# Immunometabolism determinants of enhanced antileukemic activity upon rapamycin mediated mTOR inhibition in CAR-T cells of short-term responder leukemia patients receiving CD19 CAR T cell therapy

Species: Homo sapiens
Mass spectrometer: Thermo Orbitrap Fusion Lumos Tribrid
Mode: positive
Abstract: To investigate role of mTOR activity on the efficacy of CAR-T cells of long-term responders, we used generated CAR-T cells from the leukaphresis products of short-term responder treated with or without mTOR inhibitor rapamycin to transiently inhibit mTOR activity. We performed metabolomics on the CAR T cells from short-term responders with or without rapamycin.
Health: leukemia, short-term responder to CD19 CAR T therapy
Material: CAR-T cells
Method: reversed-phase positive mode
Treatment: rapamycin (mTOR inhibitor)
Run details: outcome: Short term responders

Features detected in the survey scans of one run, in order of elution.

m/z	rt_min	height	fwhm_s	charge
143.0396	17.84	5.0e5	28	-
130.0079	17.84	4.6e5	48	-
123.0998	17.86	4.8e5	17	-
114.9715	17.86	4.3e5	20	-
111.9844	17.87	1.0e6	8	-
199.9755	17.89	3.4e5	18	-
110.0201	17.93	1.1e6	32	-
115.9641	17.95	3.7e5	4	-
282.9104	17.97	7.2e5	8	1
172.9564	17.97	6.4e5	30	-
100.5100	17.97	5.4e5	7	-
114.9715	17.97	5.0e5	5	-
241.8839	17.98	3.4e5	9	-
286.8816	17.98	3.0e5	9	-
258.8866	17.99	1.5e6	9	1
111.9844	18.02	9.4e5	5	-
184.0031	18.02	2.9e5	17	-
102.0338	18.04	5.5e5	3	-
125.9862	18.07	7.8e5	2	-
102.0339	18.07	5.8e5	3	-
139.0179	18.08	3.5e5	4	-
111.9683	18.09	3.2e5	39	-
130.9664	18.10	1.8e6	28	-
111.9844	18.10	1.1e6	6	-
114.9715	18.10	6.0e5	8	-
112.0179	18.10	5.6e5	7	-
100.5100	18.10	5.0e5	16	-
167.9820	18.10	3.6e5	73	-
123.0403	18.11	4.4e5	16	-
227.9830	18.12	5.7e5	85	-
102.0338	18.13	5.9e5	2	-
143.0396	18.15	5.1e5	13	-
111.9844	18.17	1.0e6	4	-
115.9641	18.17	4.2e5	8	-
114.9715	18.20	5.7e5	7	-
102.0339	18.20	5.4e5	8	-
112.0179	18.20	5.2e5	7	-
115.9641	18.20	4.0e5	7	-
149.9561	18.21	3.7e5	59	-
139.0179	18.21	3.3e5	5	-
130.9664	18.22	1.9e6	9	-
111.9844	18.26	1.1e6	8	1
303.8839	18.30	1.6e6	70	-
204.9668	18.31	6.7e5	84	-
114.9715	18.31	5.8e5	6	-
275.8888	18.31	4.3e5	61	-
130.9664	18.32	2.0e6	8	-
112.0180	18.32	4.4e5	6	-
114.9715	18.35	6.4e5	2	-
111.9844	18.36	1.1e6	10	-
123.0804	18.36	6.1e5	4	-
115.9641	18.37	3.6e5	5	-
123.0403	18.38	4.1e5	7	-
130.0079	18.39	4.6e5	25	-
112.0180	18.39	4.2e5	6	-
156.9661	18.40	1.7e6	108	-
143.0396	18.42	5.6e5	45	-
123.0403	18.42	4.2e5	9	-
123.0804	18.43	6.1e5	17	-
102.0339	18.43	4.7e5	13	-
115.9641	18.43	3.9e5	9	-
111.9684	18.43	3.4e5	29	-
118.0863	18.44	1.3e6	54	-
139.9822	18.45	1.4e6	23	-
114.9715	18.46	6.1e5	2	-
112.0179	18.46	4.3e5	3	-
100.5100	18.48	4.2e5	18	-
110.0200	18.51	6.7e5	5	-
139.9822	18.52	1.6e6	5	-
111.0202	18.53	8.2e5	2	-
125.9862	18.53	8.2e5	6	-
112.0179	18.53	4.0e5	3	-
111.9844	18.55	9.3e5	4	-
111.0202	18.57	9.0e5	2	-
110.0200	18.57	6.1e5	2	-
114.9715	18.57	6.1e5	7	-
111.9844	18.58	9.7e5	2	-
138.0913	18.58	7.0e5	4	-
115.9641	18.59	4.1e5	6	-
114.9715	18.61	6.4e5	2	-
110.0200	18.61	6.3e5	3	-
112.0179	18.61	4.1e5	5	-
102.0338	18.61	4.0e5	4	-
139.9822	18.62	1.8e6	8	-
111.0203	18.62	9.4e5	7	-
125.9863	18.62	8.6e5	8	-
111.9844	18.63	9.2e5	6	-
110.0200	18.66	5.6e5	2	-
112.0179	18.66	3.5e5	8	-
118.0863	18.67	1.2e6	4	-
138.0914	18.68	6.5e5	8	-
118.0863	18.71	1.4e6	13	-
110.0200	18.73	5.6e5	4	-
115.9641	18.75	3.8e5	8	-
146.9804	18.76	1.3e6	14	-
102.0339	18.77	3.4e5	10	-
115.9640	18.78	3.8e5	3	-
100.5099	18.78	3.6e5	4	-
111.9844	18.79	7.9e5	30	-
130.0079	18.79	5.1e5	18	-
111.0202	18.81	7.5e5	9	-
138.0914	18.81	5.9e5	19	-
110.0200	18.82	5.5e5	5	-
112.0180	18.82	3.4e5	13	-
111.9684	18.82	3.4e5	57	-
114.9715	18.83	6.5e5	7	-
100.5100	18.87	3.2e5	7	-
115.9640	18.91	3.9e5	2	-
114.9715	18.92	6.3e5	5	-
115.9641	18.95	3.7e5	4	-
100.5100	18.95	3.2e5	7	-
102.0339	18.96	3.1e5	8	-
114.9715	18.99	6.2e5	3	-
110.0200	19.03	4.3e5	4	-
158.9567	19.06	3.0e5	3	-
130.9664	19.08	1.7e6	7	-
111.0202	19.08	5.9e5	8	-
114.9715	19.09	5.7e5	5	-
130.0079	19.11	4.1e5	4	-
115.9641	19.14	3.7e5	9	-
110.0200	19.15	4.1e5	4	-
100.5099	19.18	3.0e5	3	-
130.9664	19.20	1.7e6	16	-
122.0964	19.20	1.4e6	15	-
130.0079	19.20	4.0e5	4	-
115.9641	19.20	3.5e5	6	-
114.9715	19.22	6.0e5	10	-
118.0863	19.23	1.5e6	60	-
125.9863	19.23	8.9e5	49	-
111.9844	19.23	5.7e5	5	-
130.0079	19.23	4.3e5	5	-
110.0200	19.23	3.5e5	9	-
111.0202	19.26	5.0e5	5	-
111.9844	19.30	5.3e5	5	-
123.0403	19.35	3.5e5	23	-
130.0079	19.36	4.1e5	5	-
114.9715	19.37	5.5e5	7	-
130.0079	19.41	4.0e5	3	-
115.9641	19.41	3.5e5	9	-
130.9664	19.47	1.6e6	7	-
111.9844	19.47	4.9e5	5	-
115.9641	19.51	3.7e5	6	-
130.0079	19.56	4.0e5	13	-
115.9641	19.60	3.5e5	16	-
130.9664	19.62	1.4e6	4	-
125.9862	19.63	8.7e5	12	-
111.9844	19.63	4.1e5	17	-
123.0804	19.65	4.7e5	8	-
125.9862	19.70	9.0e5	3	-
130.0079	19.74	3.9e5	8	-
125.9862	19.75	9.1e5	2	-
123.0804	19.76	4.7e5	5	-
122.0964	19.80	8.3e5	2	-
125.9862	19.81	9.0e5	7	-
128.9508	19.84	2.2e6	5	-
123.0804	19.84	5.1e5	7	-
115.9641	19.84	3.3e5	5	-
115.9641	19.90	3.3e5	7	-
